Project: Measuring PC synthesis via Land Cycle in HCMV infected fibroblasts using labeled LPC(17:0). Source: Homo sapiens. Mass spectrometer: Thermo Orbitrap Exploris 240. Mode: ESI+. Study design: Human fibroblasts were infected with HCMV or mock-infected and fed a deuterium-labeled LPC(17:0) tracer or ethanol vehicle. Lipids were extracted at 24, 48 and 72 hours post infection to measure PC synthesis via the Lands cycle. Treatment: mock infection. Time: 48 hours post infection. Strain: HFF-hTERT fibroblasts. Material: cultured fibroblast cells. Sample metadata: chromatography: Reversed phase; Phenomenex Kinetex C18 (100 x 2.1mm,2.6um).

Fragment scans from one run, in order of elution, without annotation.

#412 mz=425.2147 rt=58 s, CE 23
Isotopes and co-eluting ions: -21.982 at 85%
"Product m/z","Relative intensity"
"78.5781","17"
"81.2103","20"
"99.0246","19"
"121.2531","18"
"161.2635","17"
"239.5069","19"
"425.2157","100"

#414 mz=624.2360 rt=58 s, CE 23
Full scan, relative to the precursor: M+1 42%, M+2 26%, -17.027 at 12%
"Product m/z","Relative intensity"
"105.8958","87"
"178.1225","99"
"315.2213","93"
"424.7777","95"
"491.6535","100"

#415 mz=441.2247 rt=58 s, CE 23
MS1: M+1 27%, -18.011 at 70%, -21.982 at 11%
"Product m/z","Relative intensity"
"98.1227","3"
"441.2246","100"

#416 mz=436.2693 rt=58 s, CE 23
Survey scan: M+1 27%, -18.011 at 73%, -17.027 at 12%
"Product m/z","Relative intensity"
"69.0608","43"
"88.9784","60"
"133.0335","43"
"202.0896","100"
"228.9679","66"
"254.8554","50"
"356.8883","45"
"398.0641","57"

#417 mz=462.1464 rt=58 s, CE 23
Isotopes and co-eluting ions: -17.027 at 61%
"Product m/z","Relative intensity"
"51.9154","27"
"78.0401","28"
"176.7847","31"
"202.1126","32"
"228.9706","100"

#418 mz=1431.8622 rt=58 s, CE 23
"Product m/z","Relative intensity"
"202.0895","100"
"351.7979","48"
"356.3053","51"
"390.8934","49"
"409.7380","63"
"1035.8977","63"
"1228.7769","65"

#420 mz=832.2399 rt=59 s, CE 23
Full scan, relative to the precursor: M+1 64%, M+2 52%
"Product m/z","Relative intensity"
"157.0832","10"
"202.0895","15"
"221.0846","17"
"281.0505","12"
"299.0613","28"
"355.0698","100"
"415.0366","15"
"429.0880","12"
"542.5244","9"
"568.8752","9"

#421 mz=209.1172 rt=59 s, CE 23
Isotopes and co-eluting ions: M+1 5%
"Product m/z","Relative intensity"
"135.0804","90"
"209.1173","100"

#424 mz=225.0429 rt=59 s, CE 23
"Product m/z","Relative intensity"
"57.0788","20"
"70.0519","18"
"74.0322","22"
"92.0788","19"
"102.1015","20"
"225.0428","100"

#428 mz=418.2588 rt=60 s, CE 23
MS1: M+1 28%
"Product m/z","Relative intensity"
"59.9946","43"
"72.9828","47"
"176.0578","43"
"202.0894","100"
"224.9592","44"
"245.1336","43"
"247.8209","43"
"385.2296","47"
"411.9449","50"

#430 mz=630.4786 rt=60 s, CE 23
"Product m/z","Relative intensity"
"69.0973","100"
"70.9369","92"
"425.8135","92"
"491.9146","86"
"535.7812","90"

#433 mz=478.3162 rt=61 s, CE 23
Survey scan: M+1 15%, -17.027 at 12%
"Product m/z","Relative intensity"
"57.9261","41"
"105.0603","48"
"195.8184","47"
"228.9653","100"

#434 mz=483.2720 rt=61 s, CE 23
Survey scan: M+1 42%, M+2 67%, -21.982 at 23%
"Product m/z","Relative intensity"
"163.0559","45"
"202.0894","100"
"228.9667","74"
"282.7733","63"
"446.7150","46"
"473.8585","45"

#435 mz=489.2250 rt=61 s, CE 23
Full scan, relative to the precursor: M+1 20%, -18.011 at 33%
"Product m/z","Relative intensity"
"58.9103","5"
"65.8868","5"
"168.1997","5"
"228.9635","7"
"373.4247","6"
"380.6908","5"
"455.5552","6"
"489.2245","100"

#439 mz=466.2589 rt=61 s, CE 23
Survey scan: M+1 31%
"Product m/z","Relative intensity"
"66.9708","22"
"88.9783","23"
"132.0535","23"
"202.0782","100"
"213.1132","22"
"408.6568","23"

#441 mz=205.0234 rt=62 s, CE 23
"Product m/z","Relative intensity"
"88.9783","24"
"102.0631","10"
"202.0781","45"
"205.0232","100"

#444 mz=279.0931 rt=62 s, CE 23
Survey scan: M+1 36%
"Product m/z","Relative intensity"
"58.4819","7"
"59.2855","6"
"62.4904","6"
"68.3584","6"
"68.6776","6"
"156.4569","7"
"172.2369","7"
"182.6499","6"
"202.0776","35"
"279.0936","100"

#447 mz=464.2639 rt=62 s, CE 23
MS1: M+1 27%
"Product m/z","Relative intensity"
"60.0212","18"
"202.0775","100"
"203.0835","22"
"210.9300","19"
"232.7335","18"
"354.2968","22"

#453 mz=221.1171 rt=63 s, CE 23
"Product m/z","Relative intensity"
"67.0724","4"
"86.0498","5"
"87.0457","3"
"90.9766","18"
"175.8744","4"
"197.1394","4"
"202.0778","25"
"221.1174","100"

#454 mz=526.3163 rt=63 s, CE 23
"Product m/z","Relative intensity"
"75.0230","100"
"93.0911","92"
"168.1787","75"
"172.0736","84"
"281.8621","84"
"296.8344","84"
"397.3026","90"
"397.7043","75"

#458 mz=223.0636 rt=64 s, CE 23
"Product m/z","Relative intensity"
"83.0380","21"
"93.9584","21"
"223.0630","100"

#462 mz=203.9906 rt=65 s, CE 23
"Product m/z","Relative intensity"
"49.9148","12"
"51.9479","13"
"62.0166","15"
"178.1611","14"
"187.1024","14"
"203.9903","100"

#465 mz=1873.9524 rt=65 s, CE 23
"Product m/z","Relative intensity"
"155.0084","77"
"186.9322","85"
"195.5279","84"
"228.9634","93"
"312.0474","100"
"536.1965","78"
"665.8641","92"
"1579.8055","87"

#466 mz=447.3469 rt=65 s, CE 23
"Product m/z","Relative intensity"
"52.9965","58"
"267.9827","55"
"315.8163","57"
"321.3651","61"
"353.0568","58"
"429.1467","100"

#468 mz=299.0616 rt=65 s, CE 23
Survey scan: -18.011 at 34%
"Product m/z","Relative intensity"
"126.0492","76"
"154.9096","68"
"158.9709","67"
"225.1274","100"
"228.9686","93"

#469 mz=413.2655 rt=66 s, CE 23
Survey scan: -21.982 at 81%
"Product m/z","Relative intensity"
"88.9786","17"
"179.0461","16"
"179.1134","17"
"221.8479","17"
"228.9732","49"
"288.9042","17"
"413.2662","100"

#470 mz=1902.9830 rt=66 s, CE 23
"Product m/z","Relative intensity"
"176.4850","78"
"190.2308","75"
"200.8744","78"
"287.9485","78"
"345.3363","75"
"380.5750","83"
"542.3033","82"
"596.4938","86"
"756.7518","100"
"1432.7006","89"

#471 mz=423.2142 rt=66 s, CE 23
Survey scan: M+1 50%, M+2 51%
"Product m/z","Relative intensity"
"56.0672","27"
"98.0692","30"
"156.9153","30"
"201.0663","26"
"228.9559","54"
"228.9715","100"
"294.9216","26"
"323.7720","30"
"352.4233","26"

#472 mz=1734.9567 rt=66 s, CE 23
"Product m/z","Relative intensity"
"156.1333","78"
"197.9494","80"
"234.7740","84"
"388.8195","84"
"442.1754","75"
"755.6724","98"
"1188.9917","100"
"1201.4624","93"
"1264.6721","98"
"1283.9559","91"

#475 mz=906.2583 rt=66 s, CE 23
"Product m/z","Relative intensity"
"96.0203","45"
"96.9966","48"
"202.0894","68"
"355.0711","57"
"384.2749","46"
"412.2196","45"
"429.0890","100"
"568.2402","49"
"781.4804","45"
"884.8696","55"
